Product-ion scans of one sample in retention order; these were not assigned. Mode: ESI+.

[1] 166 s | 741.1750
+++ [> 33 %]:
279.0477; 363.0598; 435.0812; 453.0913; 507.1008
++ [8–33 %]:
207.0254; 291.0353; 309.0498; 345.0497; 364.0636; 381.0722; 436.0837; 508.1070; 525.1118

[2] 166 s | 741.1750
+++ [> 33 %]:
279.0450; 363.0602; 435.0817; 507.1008
++ [8–33 %]:
207.0255; 291.0403; 309.0511; 345.0502; 364.0641; 381.0677; 436.0826; 453.0906; 508.1084; 525.1110

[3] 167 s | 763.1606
+++ [> 33 %]:
385.0427; 457.0636; 529.0845
++ [8–33 %]:
279.0463; 295.0175; 458.0702; 459.0685; 463.0804; 530.0874; 535.1017
+ [≤ 8 %]:
207.0243; 331.0293; 403.0607; 529.0247

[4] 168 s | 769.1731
+++ [> 33 %]:
279.0452; 463.0811; 535.1016
++ [8–33 %]:
207.0221; 391.0614; 464.0859; 536.1035
+ [≤ 8 %]:
280.0486; 537.1052

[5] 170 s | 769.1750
+++ [> 33 %]:
279.0456; 463.0797; 535.0998
++ [8–33 %]:
207.0228; 391.0569; 464.0845; 536.1036
+ [≤ 8 %]:
280.0503; 465.0864; 537.1054

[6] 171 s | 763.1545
+++ [> 33 %]:
385.0408; 457.0631; 529.0836
++ [8–33 %]:
279.0462; 295.0175; 403.0516; 458.0647; 463.0800; 530.0861; 535.1002
+ [≤ 8 %]:
207.0215; 313.0210; 331.0338; 386.0454

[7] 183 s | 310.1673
+++ [> 33 %]:
251.0917
++ [8–33 %]:
147.0470; 175.0385; 207.0674; 252.0938
+ [≤ 8 %]:
84.0829; 110.0704; 120.0796; 129.0991; 148.0525; 164.0468; 176.0446; 192.9957; 236.0637

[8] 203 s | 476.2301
+++ [> 33 %]:
221.0809
++ [8–33 %]:
177.0544; 222.0856
+ [≤ 8 %]:
86.0969; 417.1579

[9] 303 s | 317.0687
+++ [> 33 %]:
302.0421; 317.0656
++ [8–33 %]:
149.0609; 153.0187; 229.0501; 273.0414; 274.0473; 285.0402
+ [≤ 8 %]:
201.0545; 228.0443; 246.0511; 257.0431; 286.0448; 303.0445

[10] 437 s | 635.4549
+++ [> 33 %]:
337.2053; 355.2158
++ [8–33 %]:
356.2190; 373.2283
+ [≤ 8 %]:
243.0904; 261.0999; 338.2094; 635.4566

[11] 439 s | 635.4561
+++ [> 33 %]:
337.2058; 355.2162
++ [8–33 %]:
356.2200; 373.2275
+ [≤ 8 %]:
261.1010; 338.2098; 635.4546

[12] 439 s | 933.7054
+++ [> 33 %]:
355.2163; 635.4564; 636.4593
++ [8–33 %]:
337.2056; 343.2233; 356.2195; 373.2267; 637.4635
+ [≤ 8 %]:
338.2107; 357.2220

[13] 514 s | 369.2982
+++ [> 33 %]:
369.2990
+ [≤ 8 %]:
324.3203

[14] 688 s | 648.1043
+++ [> 33 %]:
648.1045
++ [8–33 %]:
632.4226
+ [≤ 8 %]:
447.2953

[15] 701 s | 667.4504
+++ [> 33 %]:
667.4478
+ [≤ 8 %]:
135.0044; 157.1025; 651.7697; 652.0993

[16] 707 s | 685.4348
+++ [> 33 %]:
685.4361
+ [≤ 8 %]:
683.4270

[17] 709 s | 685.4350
+++ [> 33 %]:
685.4355

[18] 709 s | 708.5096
+++ [> 33 %]:
495.2680; 551.3273; 552.3351; 607.3918; 608.3936; 663.4550; 664.4565
++ [8–33 %]:
439.2055; 496.2652; 609.4001; 665.4573
+ [≤ 8 %]:
663.3763; 705.8062; 708.5013

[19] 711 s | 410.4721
+++ [> 33 %]:
410.4735
+ [≤ 8 %]:
135.0011

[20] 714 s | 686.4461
+++ [> 33 %]:
686.4500
++ [8–33 %]:
671.1107
+ [≤ 8 %]:
135.0013; 475.2827; 481.3099; 510.3214; 533.3341; 671.4520

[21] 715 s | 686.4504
+++ [> 33 %]:
686.4479
+ [≤ 8 %]:
394.2483; 475.2838; 533.3369; 671.1158; 671.4495; 683.4352

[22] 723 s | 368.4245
+++ [> 33 %]:
368.4271
++ [8–33 %]:
324.3262
+ [≤ 8 %]:
135.0019

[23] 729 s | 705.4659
+++ [> 33 %]:
705.4630
++ [8–33 %]:
423.2704; 690.4551

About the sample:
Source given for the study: food metagenome
Acquired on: maXis
This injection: food category: food_source_plant; method: C18 reverse phase UHPLC, ESI positive, Bruker maXis impact HD; setting: solid material, frozen; material: Sauerkraut_canned_low_sodium; extract: ethanol-water (19:1)
Data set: GFOP - Food - Beverage - Data set 1
Repository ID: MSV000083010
